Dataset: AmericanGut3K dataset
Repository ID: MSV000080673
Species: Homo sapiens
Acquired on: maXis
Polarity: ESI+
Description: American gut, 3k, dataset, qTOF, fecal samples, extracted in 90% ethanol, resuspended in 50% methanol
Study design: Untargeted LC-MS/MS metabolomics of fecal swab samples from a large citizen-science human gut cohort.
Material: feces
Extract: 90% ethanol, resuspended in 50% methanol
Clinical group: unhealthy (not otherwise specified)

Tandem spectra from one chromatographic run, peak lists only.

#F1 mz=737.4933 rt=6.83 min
MZ = 735.488; 737.493
Intensity = 100; 11

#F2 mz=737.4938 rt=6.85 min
MZ = 735.488; 737.494
Intensity = 100; 10

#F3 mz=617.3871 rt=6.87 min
MZ = 245.940; 247.931; 351.965; 393.971; 407.190; 455.983; 540.008; 559.385; 560.381; 617.388
Intensity = 2; 2; 2; 2; 3; 2; 5; 8; 3; 100

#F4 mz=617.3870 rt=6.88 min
MZ = 227.927; 245.936; 256.238; 331.955; 393.969; 407.189; 540.004; 559.383; 560.390; 617.389
Intensity = 2; 3; 3; 3; 2; 3; 4; 7; 2; 100

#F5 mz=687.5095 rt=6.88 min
MZ = 89.058; 133.085; 177.111; 255.231; 256.235; 463.250; 669.477; 670.479; 687.509
Intensity = 5; 6; 3; 100; 19; 2; 8; 3; 16

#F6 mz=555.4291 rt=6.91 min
MZ = 89.059; 133.086; 255.232; 256.235; 537.400; 538.403; 555.431
Intensity = 3; 3; 100; 18; 13; 5; 6

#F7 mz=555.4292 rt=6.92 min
MZ = 133.085; 255.231; 256.235; 537.400; 538.403; 555.429
Intensity = 3; 100; 17; 16; 3; 6

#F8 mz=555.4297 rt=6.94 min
MZ = 89.059; 133.085; 255.232; 256.235; 257.237; 537.399; 538.402; 553.338; 555.430
Intensity = 2; 3; 100; 16; 3; 15; 6; 2; 7

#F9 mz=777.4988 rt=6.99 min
MZ = 171.137; 172.140; 383.278; 601.358; 633.380; 661.390; 719.441; 773.541; 774.556; 777.498
Intensity = 9; 4; 1; 1; 2; 2; 1; 4; 2; 100

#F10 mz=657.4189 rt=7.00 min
MZ = 87.041; 89.057; 133.085; 177.105; 199.130; 339.251; 503.286; 504.285; 519.279; 657.418
Intensity = 3; 2; 4; 2; 5; 5; 6; 3; 10; 100

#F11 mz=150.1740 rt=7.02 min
MZ = 85.098; 90.023; 100.111; 150.176
Intensity = 3; 4; 19; 100

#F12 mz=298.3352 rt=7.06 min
MZ = 85.101; 123.115; 125.948; 151.146; 158.198; 256.264; 257.262; 265.223; 280.269; 296.273
Intensity = 36; 18; 14; 13; 10; 100; 12; 11; 13; 14

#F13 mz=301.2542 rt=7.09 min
MZ = 95.046; 115.076; 121.099; 159.192; 240.268; 246.152; 261.237; 265.253; 285.220; 299.353
Intensity = 8; 9; 16; 15; 10; 9; 6; 6; 6; 100

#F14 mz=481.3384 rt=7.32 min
MZ = 89.059; 124.081; 133.084; 177.113; 221.139; 239.241; 265.174; 283.263; 284.268; 285.264
Intensity = 27; 6; 19; 22; 5; 5; 6; 100; 23; 9

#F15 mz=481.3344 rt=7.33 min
MZ = 87.044; 89.059; 133.084; 155.102; 177.112; 199.124; 221.141; 283.262; 284.268; 285.270
Intensity = 3; 22; 23; 3; 12; 5; 3; 100; 19; 3

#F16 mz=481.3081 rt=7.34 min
MZ = 87.042; 89.059; 133.086; 177.113; 199.166; 221.138; 239.234; 283.262; 284.266; 481.307
Intensity = 3; 13; 13; 10; 4; 6; 3; 82; 12; 100

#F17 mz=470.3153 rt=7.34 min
MZ = 89.061; 133.086; 177.112; 210.115; 239.234; 283.262; 284.265; 351.211; 377.221; 470.319
Intensity = 15; 9; 5; 4; 12; 100; 24; 5; 4; 10

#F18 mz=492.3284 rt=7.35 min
MZ = 89.059; 144.073; 166.093; 178.116; 206.136; 221.145; 237.180; 283.264; 284.267; 479.278
Intensity = 15; 6; 8; 4; 4; 4; 4; 100; 19; 5

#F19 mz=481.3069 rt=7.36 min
MZ = 89.058; 133.084; 171.143; 177.109; 221.132; 239.250; 283.264; 284.267; 479.328; 481.306
Intensity = 6; 6; 2; 3; 2; 2; 46; 8; 3; 100

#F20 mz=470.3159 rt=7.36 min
MZ = 85.098; 89.058; 133.084; 137.130; 177.109; 239.233; 283.261; 284.265; 449.389; 470.321
Intensity = 5; 7; 10; 4; 5; 6; 100; 28; 4; 11

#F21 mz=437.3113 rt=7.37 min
MZ = 89.058; 98.983; 123.117; 133.086; 177.111; 178.117; 221.139; 239.238; 283.263; 284.267
Intensity = 30; 16; 4; 27; 11; 4; 5; 4; 100; 18

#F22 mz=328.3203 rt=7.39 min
MZ = 109.098; 132.069; 133.091; 169.083; 209.237; 267.271; 310.308; 311.290; 326.344; 328.322
Intensity = 7; 6; 5; 6; 5; 7; 7; 24; 5; 100

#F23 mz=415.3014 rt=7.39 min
MZ = 81.072; 89.058; 123.118; 133.087; 135.007; 135.079; 177.111; 283.263; 284.269; 295.258
Intensity = 8; 42; 7; 19; 6; 7; 21; 100; 31; 12

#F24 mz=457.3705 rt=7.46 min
MZ = 121.099; 135.115; 229.190; 230.199; 245.234; 396.717; 421.346; 427.365; 439.362; 455.296
Intensity = 13; 13; 15; 12; 10; 10; 19; 12; 27; 100

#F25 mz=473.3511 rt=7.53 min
MZ = 98.987; 176.117; 234.967; 249.231; 258.154; 283.264; 284.269; 470.313; 471.326; 471.374
Intensity = 7; 7; 8; 7; 6; 100; 12; 12; 22; 7

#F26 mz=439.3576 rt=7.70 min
MZ = 87.044; 95.082; 109.101; 145.101; 175.148; 191.181; 203.182; 298.260; 437.323; 439.357
Intensity = 4; 4; 4; 3; 8; 12; 4; 5; 100; 12

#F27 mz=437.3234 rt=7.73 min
MZ = 80.971; 97.062; 98.983; 121.100; 145.100; 217.150; 243.156; 249.143; 293.218; 437.325
Intensity = 1; 1; 26; 2; 1; 1; 1; 2; 1; 100

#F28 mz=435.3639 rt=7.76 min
MZ = 98.982; 123.120; 179.001; 235.247; 255.227; 267.174; 279.231; 280.237; 331.126; 435.360
Intensity = 100; 5; 7; 6; 11; 5; 10; 7; 5; 5

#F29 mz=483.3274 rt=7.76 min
MZ = 109.098; 163.114; 176.077; 350.997; 370.005; 476.050; 480.542; 481.288; 481.349; 483.328
Intensity = 7; 6; 6; 7; 9; 9; 7; 11; 100; 77

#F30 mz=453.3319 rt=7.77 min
MZ = 98.982; 109.097; 191.175; 201.158; 255.206; 269.229; 421.313; 435.340; 451.305; 453.333
Intensity = 11; 9; 18; 8; 12; 10; 10; 9; 9; 100

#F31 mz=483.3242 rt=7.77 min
MZ = 98.104; 251.202; 283.270; 303.300; 310.313; 362.327; 399.018; 408.881; 481.300; 481.348
Intensity = 9; 9; 8; 10; 8; 9; 9; 8; 9; 100

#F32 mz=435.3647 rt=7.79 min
MZ = 98.983; 152.070; 175.131; 196.110; 236.193; 267.174; 283.725; 353.153; 387.293; 415.352
Intensity = 100; 5; 4; 5; 7; 10; 4; 6; 5; 5

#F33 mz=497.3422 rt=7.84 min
MZ = 89.058; 123.110; 133.085; 171.138; 177.114; 311.296; 312.299; 494.809; 495.329; 497.344
Intensity = 14; 6; 16; 7; 10; 87; 11; 6; 8; 100

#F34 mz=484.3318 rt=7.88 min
MZ = 83.084; 89.061; 133.086; 166.090; 267.270; 289.253; 311.294; 312.294; 313.293; 351.204
Intensity = 5; 4; 8; 8; 8; 4; 100; 26; 6; 7

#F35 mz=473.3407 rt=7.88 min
MZ = 83.082; 87.045; 89.058; 115.112; 133.085; 177.112; 267.268; 311.294; 312.295; 471.329
Intensity = 5; 6; 33; 5; 27; 8; 9; 100; 23; 8

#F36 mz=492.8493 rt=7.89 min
MZ = 87.047; 89.059; 133.084; 134.089; 177.109; 221.139; 267.267; 311.294; 312.296; 371.227
Intensity = 5; 24; 24; 4; 10; 6; 5; 100; 17; 3

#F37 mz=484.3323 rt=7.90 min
MZ = 89.057; 97.100; 115.111; 117.088; 133.086; 144.078; 188.103; 267.276; 311.295; 312.298
Intensity = 10; 7; 5; 5; 9; 6; 7; 6; 100; 35

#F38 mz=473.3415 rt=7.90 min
MZ = 87.042; 89.058; 107.067; 133.085; 155.099; 177.111; 311.295; 312.300; 313.289; 471.335
Intensity = 5; 22; 3; 18; 3; 10; 100; 20; 3; 8

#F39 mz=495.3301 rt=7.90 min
MZ = 87.043; 89.059; 95.084; 97.099; 133.084; 155.099; 177.112; 221.138; 311.293; 312.298
Intensity = 5; 30; 5; 6; 27; 6; 10; 11; 100; 24

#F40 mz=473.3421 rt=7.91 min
MZ = 87.043; 89.058; 117.091; 133.085; 134.093; 177.109; 221.136; 311.296; 312.298; 471.328
Intensity = 9; 35; 5; 19; 5; 5; 7; 100; 25; 9

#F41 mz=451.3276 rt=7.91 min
MZ = 89.059; 98.983; 133.084; 177.116; 183.173; 221.135; 268.273; 311.295; 312.298; 448.800
Intensity = 14; 12; 23; 16; 6; 7; 5; 100; 20; 5

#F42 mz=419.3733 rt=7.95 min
MZ = 89.059; 95.082; 99.120; 133.085; 151.097; 177.110; 178.116; 195.120; 196.124; 419.375
Intensity = 64; 8; 11; 30; 10; 36; 10; 29; 8; 100

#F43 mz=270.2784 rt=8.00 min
MZ = 236.102; 270.278
Intensity = 5; 100

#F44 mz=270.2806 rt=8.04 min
MZ = 112.126; 270.279
Intensity = 6; 100

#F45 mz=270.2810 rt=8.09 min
MZ = 84.081; 95.085; 111.115; 214.893; 252.272; 270.277
Intensity = 6; 3; 9; 4; 5; 100

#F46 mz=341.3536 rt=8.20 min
MZ = 85.102; 99.034; 109.097; 111.115; 201.197; 298.309; 298.347; 299.319; 299.348; 341.350
Intensity = 4; 3; 4; 6; 24; 67; 28; 15; 6; 100

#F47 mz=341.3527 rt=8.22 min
MZ = 84.089; 107.084; 164.873; 201.197; 239.201; 298.311; 298.346; 299.311; 308.930; 341.354
Intensity = 2; 2; 3; 11; 3; 78; 22; 29; 3; 100

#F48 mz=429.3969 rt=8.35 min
MZ = 81.068; 109.100; 110.104; 127.111; 267.264; 393.376; 394.376; 411.380; 427.273; 427.313
Intensity = 5; 100; 13; 20; 4; 10; 4; 6; 2; 3

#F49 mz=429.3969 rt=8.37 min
MZ = 100.008; 107.084; 109.100; 110.104; 127.110; 194.989; 393.374; 394.362; 411.388; 427.295
Intensity = 3; 3; 100; 6; 18; 5; 22; 4; 7; 11

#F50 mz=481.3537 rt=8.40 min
MZ = 87.043; 101.096; 131.074; 168.104; 183.045; 234.229; 279.143; 307.054; 308.935; 481.353
Intensity = 13; 11; 13; 15; 11; 12; 10; 11; 11; 100

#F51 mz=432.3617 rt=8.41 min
MZ = 85.099; 98.983; 164.084; 165.089; 191.107; 194.998; 198.986; 283.094; 429.291; 432.357
Intensity = 10; 100; 22; 24; 33; 8; 8; 8; 8; 33

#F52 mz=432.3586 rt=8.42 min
MZ = 98.983; 116.993; 152.078; 164.082; 189.096; 191.105; 192.111; 415.354; 429.376; 432.356
Intensity = 100; 17; 15; 37; 13; 64; 22; 20; 12; 52

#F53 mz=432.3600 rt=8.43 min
MZ = 98.983; 116.994; 152.081; 161.092; 164.082; 191.104; 192.111; 203.101; 267.167; 432.357
Intensity = 100; 9; 10; 7; 11; 50; 9; 7; 7; 19

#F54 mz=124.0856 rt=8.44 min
MZ = 83.060; 124.086
Intensity = 12; 100

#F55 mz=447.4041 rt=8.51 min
MZ = 89.058; 99.115; 133.087; 195.123; 253.285; 311.296; 341.342; 359.030; 445.243; 447.405
Intensity = 71; 14; 47; 55; 28; 12; 16; 12; 15; 100

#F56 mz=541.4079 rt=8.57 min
MZ = 87.040; 117.089; 118.090; 174.116; 200.121; 215.124; 322.825; 539.378; 539.416; 541.408
Intensity = 14; 7; 11; 5; 5; 6; 5; 7; 6; 100

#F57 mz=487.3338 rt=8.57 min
MZ = 263.086; 318.246; 319.146; 320.145; 375.206; 376.213; 431.275; 432.272; 433.287; 487.337
Intensity = 54; 10; 23; 11; 72; 46; 38; 18; 12; 100

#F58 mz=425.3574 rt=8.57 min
MZ = 118.094; 119.083; 135.118; 163.151; 171.115; 175.138; 203.176; 247.001; 423.303; 425.361
Intensity = 11; 16; 15; 10; 9; 10; 9; 10; 23; 100

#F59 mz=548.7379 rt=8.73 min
MZ = 101.096; 108.085; 115.071; 117.090; 118.093; 146.111; 175.131; 227.200; 233.170; 311.291
Intensity = 18; 25; 11; 100; 10; 30; 61; 21; 25; 12

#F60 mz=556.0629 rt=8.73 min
MZ = 81.032; 108.085; 117.089; 175.133; 186.124; 227.204; 244.166; 255.152; 553.407; 554.410
Intensity = 8; 5; 18; 20; 5; 6; 5; 5; 100; 36

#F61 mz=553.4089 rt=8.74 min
MZ = 81.030; 117.090; 157.102; 175.129; 233.174; 320.755; 474.556; 550.590; 551.515; 553.410
Intensity = 8; 23; 4; 4; 9; 4; 4; 4; 4; 100

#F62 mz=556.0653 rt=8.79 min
MZ = 81.030; 117.089; 175.133; 186.127; 215.144; 233.172; 244.169; 273.188; 553.408; 554.415
Intensity = 34; 100; 34; 25; 28; 28; 21; 12; 90; 40

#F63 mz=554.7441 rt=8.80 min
MZ = 81.030; 87.043; 117.090; 175.135; 186.126; 215.149; 227.205; 233.174; 244.164; 299.730
Intensity = 28; 15; 100; 48; 22; 17; 12; 21; 17; 10

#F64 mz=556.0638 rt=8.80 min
MZ = 81.029; 117.091; 146.112; 175.132; 186.122; 204.153; 215.146; 233.174; 447.298; 553.402
Intensity = 17; 100; 21; 79; 21; 14; 19; 34; 16; 29

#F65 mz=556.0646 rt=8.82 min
MZ = 108.084; 117.089; 157.102; 175.134; 186.122; 233.175; 273.187; 349.257; 447.297; 553.411
Intensity = 22; 100; 25; 84; 39; 28; 24; 21; 19; 18

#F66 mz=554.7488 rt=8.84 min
MZ = 81.031; 117.090; 157.101; 175.132; 176.138; 215.148; 233.167; 244.168; 273.177; 291.215
Intensity = 15; 100; 19; 63; 14; 15; 17; 13; 17; 21

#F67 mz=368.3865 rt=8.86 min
MZ = 164.137; 172.170; 200.207; 255.152; 256.255; 270.097; 349.192; 349.321; 350.800; 368.390
Intensity = 6; 7; 9; 5; 5; 5; 9; 14; 5; 100

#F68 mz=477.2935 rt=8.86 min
MZ = 98.954; 98.984; 227.198; 267.170; 283.262; 309.102; 365.169; 421.238; 435.367; 436.366
Intensity = 10; 100; 10; 25; 13; 12; 22; 13; 11; 16

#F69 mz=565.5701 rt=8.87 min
MZ = 117.090; 175.132; 204.154; 282.278; 283.281; 309.326; 310.308; 311.313; 327.339; 565.571
Intensity = 28; 38; 21; 100; 20; 35; 90; 48; 49; 73

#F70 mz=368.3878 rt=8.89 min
MZ = 81.068; 89.079; 122.107; 151.012; 161.041; 183.182; 283.170; 321.013; 350.351; 368.392
Intensity = 7; 9; 6; 7; 7; 8; 7; 8; 10; 100

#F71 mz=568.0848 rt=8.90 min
MZ = 117.089; 175.134; 233.171; 281.292; 282.280; 283.286; 310.311; 311.311; 565.565; 566.569
Intensity = 74; 90; 40; 26; 82; 24; 85; 29; 100; 56

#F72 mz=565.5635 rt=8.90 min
MZ = 117.091; 175.130; 233.174; 282.279; 283.282; 299.304; 309.327; 310.308; 311.314; 565.572
Intensity = 24; 29; 16; 100; 25; 17; 16; 75; 25; 73

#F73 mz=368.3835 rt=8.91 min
MZ = 136.036; 144.139; 151.144; 172.177; 205.192; 215.177; 252.148; 268.981; 355.079; 368.389
Intensity = 7; 15; 9; 8; 5; 6; 6; 6; 8; 100

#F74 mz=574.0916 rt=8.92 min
MZ = 101.095; 115.075; 117.091; 146.110; 166.126; 175.133; 176.138; 186.123; 215.147; 233.175
Intensity = 18; 29; 100; 24; 21; 82; 17; 38; 22; 30

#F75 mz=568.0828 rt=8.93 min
MZ = 117.089; 146.113; 175.131; 233.176; 281.294; 282.279; 299.307; 310.310; 565.568; 566.570
Intensity = 84; 18; 93; 27; 18; 91; 25; 100; 99; 68

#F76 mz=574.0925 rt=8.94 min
MZ = 81.029; 117.090; 175.132; 186.125; 215.147; 233.170; 273.184; 505.322; 545.366; 571.419
Intensity = 27; 100; 37; 69; 32; 29; 21; 16; 20; 25

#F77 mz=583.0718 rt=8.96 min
MZ = 81.029; 101.095; 117.092; 175.131; 215.144; 233.177; 274.188; 282.284; 308.262; 308.294
Intensity = 16; 17; 100; 66; 28; 23; 15; 25; 16; 15

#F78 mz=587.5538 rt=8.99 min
MZ = 117.091; 157.108; 174.070; 227.199; 231.165; 233.175; 265.164; 419.130; 569.552; 587.551
Intensity = 11; 7; 7; 13; 8; 8; 7; 8; 7; 100

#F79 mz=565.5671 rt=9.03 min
MZ = 117.090; 281.296; 282.279; 283.282; 299.304; 309.325; 310.311; 311.314; 327.336; 565.568
Intensity = 5; 11; 66; 14; 16; 11; 70; 18; 9; 100

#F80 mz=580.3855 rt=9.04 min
MZ = 81.029; 115.073; 117.092; 157.106; 198.909; 255.231; 282.278; 302.202; 310.311; 324.287
Intensity = 71; 51; 51; 89; 46; 47; 59; 46; 76; 100

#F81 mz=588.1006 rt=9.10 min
MZ = 108.088; 117.090; 146.111; 175.133; 176.134; 204.151; 233.171; 291.218; 310.311; 551.363
Intensity = 19; 100; 26; 79; 11; 15; 32; 15; 13; 11

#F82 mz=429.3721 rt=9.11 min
MZ = 103.037; 163.111; 165.090; 166.095; 215.142; 233.148; 279.267; 427.303; 427.356; 429.375
Intensity = 8; 15; 41; 11; 7; 5; 4; 35; 8; 100

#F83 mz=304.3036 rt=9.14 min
MZ = 80.048; 122.097; 138.143; 164.152; 262.068; 272.113; 287.225; 304.300
Intensity = 14; 8; 7; 9; 6; 8; 6; 100

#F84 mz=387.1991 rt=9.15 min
MZ = 83.083; 116.068; 126.965; 145.102; 293.304; 329.336; 385.261; 385.359; 385.395; 387.201
Intensity = 7; 5; 4; 7; 6; 4; 29; 7; 5; 100

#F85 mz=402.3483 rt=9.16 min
MZ = 109.077; 137.059; 138.067; 150.064; 163.082; 177.091; 191.104; 255.240; 400.314; 402.347
Intensity = 5; 43; 6; 9; 7; 19; 8; 7; 19; 100

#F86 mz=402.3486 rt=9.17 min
MZ = 124.049; 136.047; 137.059; 138.067; 149.061; 151.072; 163.074; 177.092; 191.106; 402.345
Intensity = 5; 8; 35; 16; 6; 6; 7; 18; 4; 100

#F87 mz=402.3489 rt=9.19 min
MZ = 99.115; 128.061; 136.048; 137.060; 138.068; 150.067; 163.074; 177.091; 191.108; 402.351
Intensity = 7; 5; 14; 28; 32; 8; 11; 21; 14; 100

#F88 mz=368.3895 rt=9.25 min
MZ = 85.100; 130.160; 145.100; 256.260; 287.256; 295.204; 350.325; 355.073; 366.371; 368.391
Intensity = 11; 8; 10; 9; 9; 11; 10; 9; 11; 100

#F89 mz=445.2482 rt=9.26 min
MZ = 89.058; 140.076; 149.025; 225.054; 282.307; 283.154; 329.240; 399.229; 400.232; 443.330
Intensity = 14; 11; 13; 13; 12; 11; 14; 27; 12; 100

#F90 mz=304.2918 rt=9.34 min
MZ = 80.050; 134.094; 163.109; 285.857
Intensity = 100; 63; 55; 31

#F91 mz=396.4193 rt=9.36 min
MZ = 123.123; 173.152; 195.114; 200.201; 211.143; 231.068; 271.313; 335.267; 394.222; 396.421
Intensity = 10; 5; 5; 6; 6; 7; 5; 8; 12; 100

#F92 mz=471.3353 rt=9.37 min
MZ = 83.086; 109.061; 115.075; 135.121; 289.070; 424.399; 468.216; 468.339; 468.379; 471.333
Intensity = 10; 8; 10; 8; 8; 8; 8; 7; 8; 100

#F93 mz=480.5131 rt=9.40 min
MZ = 98.983; 123.045; 173.095; 227.196; 282.276; 283.174; 311.302; 433.273; 465.382; 480.517
Intensity = 21; 4; 5; 4; 4; 10; 4; 5; 5; 100

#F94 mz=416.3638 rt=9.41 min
MZ = 123.079; 150.068; 151.074; 152.077; 164.078; 177.094; 191.107; 192.113; 413.370; 416.363
Intensity = 5; 5; 85; 11; 5; 7; 9; 5; 4; 100

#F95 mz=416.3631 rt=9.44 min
MZ = 119.084; 150.065; 151.075; 152.081; 163.075; 177.091; 191.106; 192.104; 205.121; 416.364
Intensity = 10; 9; 64; 10; 5; 7; 9; 4; 12; 100

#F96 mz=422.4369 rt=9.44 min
MZ = 87.044; 89.062; 156.171; 158.188; 159.186; 251.129; 255.245; 269.258; 301.181; 422.434
Intensity = 8; 9; 8; 12; 9; 9; 8; 15; 8; 100

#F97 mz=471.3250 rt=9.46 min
MZ = 113.133; 133.080; 163.070; 177.168; 205.160; 253.125; 265.164; 307.115; 469.414; 471.328
Intensity = 8; 7; 8; 5; 6; 10; 8; 5; 8; 100

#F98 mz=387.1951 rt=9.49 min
MZ = 87.045; 89.058; 196.110; 223.067; 339.350; 341.195; 351.202; 385.256; 385.290; 387.199
Intensity = 4; 5; 4; 4; 16; 13; 8; 25; 10; 100

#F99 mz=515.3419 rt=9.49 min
MZ = 98.981; 189.165; 239.093; 285.183; 327.190; 393.290; 461.248; 495.511; 512.505; 513.521
Intensity = 95; 81; 63; 74; 77; 77; 67; 65; 100; 84

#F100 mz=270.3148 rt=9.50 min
MZ = 83.085; 85.062; 154.129; 199.073; 227.259; 270.313
Intensity = 7; 6; 8; 4; 6; 100
